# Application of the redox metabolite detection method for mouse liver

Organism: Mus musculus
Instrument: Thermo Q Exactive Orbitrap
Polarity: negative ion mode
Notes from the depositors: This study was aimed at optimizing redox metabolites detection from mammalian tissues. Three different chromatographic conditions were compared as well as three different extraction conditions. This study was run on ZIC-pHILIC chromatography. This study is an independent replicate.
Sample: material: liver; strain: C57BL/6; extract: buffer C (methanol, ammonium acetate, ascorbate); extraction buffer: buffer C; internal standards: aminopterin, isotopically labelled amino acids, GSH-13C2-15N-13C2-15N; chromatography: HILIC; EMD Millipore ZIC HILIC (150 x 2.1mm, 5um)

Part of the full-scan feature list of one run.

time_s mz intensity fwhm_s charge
149 414.133 2.6e4 7 -
149 112.040 2.5e4 22 -
149 502.167 2.5e4 8 -
150 397.070 3.7e4 15 -
150 111.045 3.3e4 19 -
150 143.035 3.0e4 57 -
150 227.129 2.6e4 6 -
150 849.608 2.1e4 9 -
152 149.995 4.2e4 143 -
152 169.098 4.1e4 51 -
152 756.559 3.1e4 10 -
152 261.134 2.6e4 11 -
155 222.026 1.7e5 16 -
155 171.012 4.9e4 12 -
155 314.974 3.2e4 9 -
155 157.051 2.6e4 24 -
155 299.044 2.2e4 9 -
156 137.024 4.5e4 22 -
156 107.050 3.5e4 64 -
156 125.061 2.6e4 18 -
158 125.024 2.7e4 30 -
158 93.018 2.4e4 6 -
158 199.134 2.3e4 13 -
159 153.092 3.4e4 25 -
159 165.056 3.1e4 19 -
159 213.143 2.5e4 9 -
159 105.056 2.2e4 10 -
161 149.001 4.6e4 12 -
161 321.211 2.7e4 5 -
161 788.526 2.3e4 15 -
162 192.067 4.5e4 18 -
162 253.051 4.0e4 11 -
162 252.043 3.3e4 24 -
162 93.019 3.1e4 6 -
162 96.985 2.8e4 45 -
162 454.318 2.6e4 17 -
162 249.171 2.2e4 12 -
162 154.015 2.1e4 18 -
164 131.071 1.4e5 19 -
164 238.045 1.3e5 20 -
